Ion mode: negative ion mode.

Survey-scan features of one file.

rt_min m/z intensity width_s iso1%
13.03 102.948 1.5e1 8 -
13.03 125.868 1.3e1 4 -
13.03 210.827 6.1e0 4 -
13.04 113.931 8.5e0 5 -
13.05 176.826 1.8e1 4 -
13.05 314.730 9.1e0 5 -
13.05 713.172 7.1e0 6 -
13.05 199.862 5.8e0 3 -
13.05 219.843 5.1e0 4 -
13.06 176.830 2.5e1 9 -
13.06 264.169 1.7e1 10 -
13.06 114.936 1.1e1 8 -
13.06 178.979 5.1e0 3 -
13.07 137.010 2.5e1 5 -
13.07 637.131 6.1e0 6 -
13.08 486.285 3.3e1 4 -
13.08 118.899 9.5e0 6 -
13.08 132.870 7.1e0 6 -
13.08 184.850 5.1e0 5 -
13.10 328.753 8.1e0 4 -
13.10 135.893 5.1e0 4 -
13.10 310.690 5.1e0 5 -
13.12 309.171 1.8e1 11 -
13.12 324.752 8.1e0 4 -
13.13 117.926 2.5e1 6 -
13.13 199.857 1.1e1 4 -
13.13 683.494 7.8e0 8 -
13.13 119.912 7.1e0 3 -
13.14 265.144 1.1e1 3 -
13.14 163.842 5.1e0 4 -
13.15 265.179 6.1e0 4 -
13.16 100.934 2.8e1 3 -
13.16 621.046 7.1e0 4 -
13.17 162.842 3.8e1 9 -
13.17 118.924 1.6e1 3 -
13.17 195.811 3.9e1 23 -
13.17 316.733 2.1e1 5 -
13.17 171.826 8.3e0 5 -
13.17 709.396 5.1e0 3 -
13.18 134.883 6.0e1 7 -
13.18 314.736 1.1e1 3 -
13.18 361.046 9.8e0 5 -
13.18 328.769 8.1e0 6 -
13.19 321.203 1.5e1 3 -
13.20 125.873 1.7e1 18 -
13.20 498.924 9.1e0 5 -
13.20 114.933 6.4e0 2 -
13.21 163.866 1.2e1 6 -
13.22 486.290 3.4e1 6 -
13.22 103.921 7.1e0 3 -
13.22 457.320 6.7e0 7 -
13.23 405.268 5.7e1 20 23
13.23 178.867 1.2e1 5 -
13.24 199.809 2.4e1 4 -
13.24 140.869 1.7e1 4 -
13.24 157.935 1.0e1 3 -
13.25 264.166 2.7e1 7 -
13.25 270.870 8.1e0 6 -
13.26 197.811 5.2e1 11 -
13.26 159.868 1.1e1 2 -
13.27 174.829 5.4e1 11 -
13.27 125.875 2.1e1 9 -
13.27 180.868 1.7e1 5 -
13.27 118.898 9.1e0 6 -
13.27 112.983 8.1e0 5 -
13.27 128.930 6.1e0 5 -
13.28 182.858 2.0e1 4 -
13.28 171.836 1.2e1 7 -
13.28 183.019 1.2e1 3 -
13.29 486.278 2.9e1 6 -
13.29 321.216 1.5e1 4 -
13.29 104.911 6.1e0 7 -
13.30 100.931 3.3e1 8 -
13.30 164.835 1.1e1 3 -
13.30 324.755 1.1e1 9 -
13.30 135.899 1.0e1 4 -
13.31 117.927 2.7e1 16 -
13.31 182.865 1.5e1 4 -
13.32 176.830 1.9e1 9 -
13.32 173.881 5.1e0 6 -
13.33 160.843 3.2e1 10 -
13.33 486.292 2.7e1 4 -
13.33 318.729 1.8e1 5 -
13.34 192.828 6.1e0 5 -
13.34 263.166 6.3e1 6 -
13.34 125.913 7.1e0 6 -
13.34 429.298 6.1e0 6 -
13.36 136.875 5.5e1 8 -
13.36 141.868 1.2e1 2 -
13.36 173.830 1.0e1 6 -
13.36 114.939 1.0e1 5 -
13.36 159.872 9.1e0 4 -
13.36 886.643 7.1e0 4 -
13.37 199.803 1.8e1 5 -
13.37 118.900 7.1e0 3 -
13.37 103.915 6.1e0 8 -
13.38 134.878 4.4e1 2 -
13.38 183.019 8.1e0 6 -
13.39 153.870 1.0e1 5 -
13.39 174.832 5.8e1 7 -
13.39 208.818 1.3e1 6 -
13.39 164.838 1.1e1 5 -
13.39 159.872 9.1e0 4 -
13.42 316.735 1.8e1 4 -
13.42 277.151 7.1e0 5 -
13.43 206.831 1.1e1 4 -
13.43 141.865 6.1e0 4 -
13.44 160.840 3.9e1 5 -
13.45 138.871 4.1e1 41 -
13.45 102.947 1.7e1 7 -
13.45 112.984 1.4e1 7 -
13.45 326.758 1.1e1 4 -
13.45 118.896 6.1e0 4 -
13.45 101.927 5.1e0 5 -
13.45 134.880 5.2e1 4 -
13.47 162.839 3.7e1 26 -
13.47 451.331 1.7e1 6 -
13.47 171.834 1.0e1 5 -
13.50 406.272 2.4e1 6 -
13.50 885.684 1.7e1 4 -
13.50 492.124 8.1e0 5 -
13.50 178.862 1.8e1 8 -
13.50 487.284 1.0e1 6 -
13.51 164.835 1.3e1 8 -
13.52 100.930 3.4e1 8 -
13.52 161.865 1.8e1 4 -
13.52 125.905 5.1e0 5 -
13.53 263.167 4.3e1 7 -
13.53 180.864 2.4e1 9 -
13.53 112.988 1.1e1 4 -
13.54 312.726 1.2e1 5 -
13.55 195.811 3.5e1 4 -
13.55 137.010 2.0e1 3 -
13.55 314.724 1.4e1 5 -
13.55 153.866 6.1e0 5 -
13.57 117.928 2.2e1 13 -
13.57 437.343 8.9e0 3 -
13.58 102.914 1.4e1 11 -
13.60 713.191 1.1e1 8 -
13.60 171.833 8.1e0 3 -
13.61 182.863 1.4e1 8 -
13.61 110.945 6.1e0 8 -
13.61 137.007 2.5e1 5 -
13.61 293.178 2.0e1 5 -
13.61 101.927 6.1e0 5 -
13.63 669.509 1.4e1 3 -
13.63 326.761 1.3e1 6 -
13.63 114.943 1.2e1 4 -
13.64 509.351 7.1e0 5 -
13.65 263.162 3.3e1 3 -
13.66 160.845 3.0e1 8 -
13.66 126.881 7.1e0 6 -
13.66 178.856 2.1e1 5 -
13.68 518.978 1.1e1 4 -
13.70 173.828 1.3e1 4 -
13.70 163.867 1.1e1 7 -
13.70 148.902 6.7e0 4 -
13.72 162.842 2.6e1 8 -
13.72 339.196 1.4e1 3 -
13.72 118.922 1.0e1 7 -
13.72 263.162 3.0e1 4 -
13.72 199.806 1.7e1 8 -
13.72 176.824 1.6e1 5 -
13.72 135.896 7.1e0 8 -
13.72 104.916 6.8e0 4 -
13.73 134.874 3.4e1 4 -
13.73 326.749 1.4e1 3 -
13.74 136.870 4.8e1 6 -
13.75 161.869 1.5e1 5 -
13.76 885.669 1.5e1 3 -
13.76 114.935 1.3e1 4 -
13.76 670.529 8.1e0 5 -
13.77 485.282 5.4e1 5 -
13.77 195.809 2.6e1 9 -
13.77 316.733 1.7e1 6 -
13.77 190.931 5.1e0 5 -
13.77 321.215 1.6e1 4 -
13.78 125.869 1.2e1 4 -
13.78 429.802 7.1e0 7 -
13.79 293.178 2.7e1 12 -
13.79 180.863 2.2e1 4 -
13.79 118.900 8.8e0 9 -
13.79 128.931 7.1e0 11 -
13.80 138.870 4.4e1 9 -
13.80 100.928 4.0e1 13 -
13.80 197.809 3.1e1 11 -
13.80 163.865 1.2e1 7 -
13.80 409.264 1.0e1 5 -
13.81 100.932 4.0e1 7 -
13.81 117.928 2.4e1 11 -
13.81 102.947 1.7e1 5 -
13.81 208.831 1.6e1 6 -
13.81 114.938 1.3e1 3 -
13.81 206.827 9.1e0 5 -
13.81 421.238 8.4e0 7 -
13.82 465.334 1.8e1 2 -
13.82 486.288 1.6e1 3 -
13.82 182.858 1.3e1 6 -
13.83 112.983 1.4e1 9 -
13.83 125.926 1.0e1 6 -
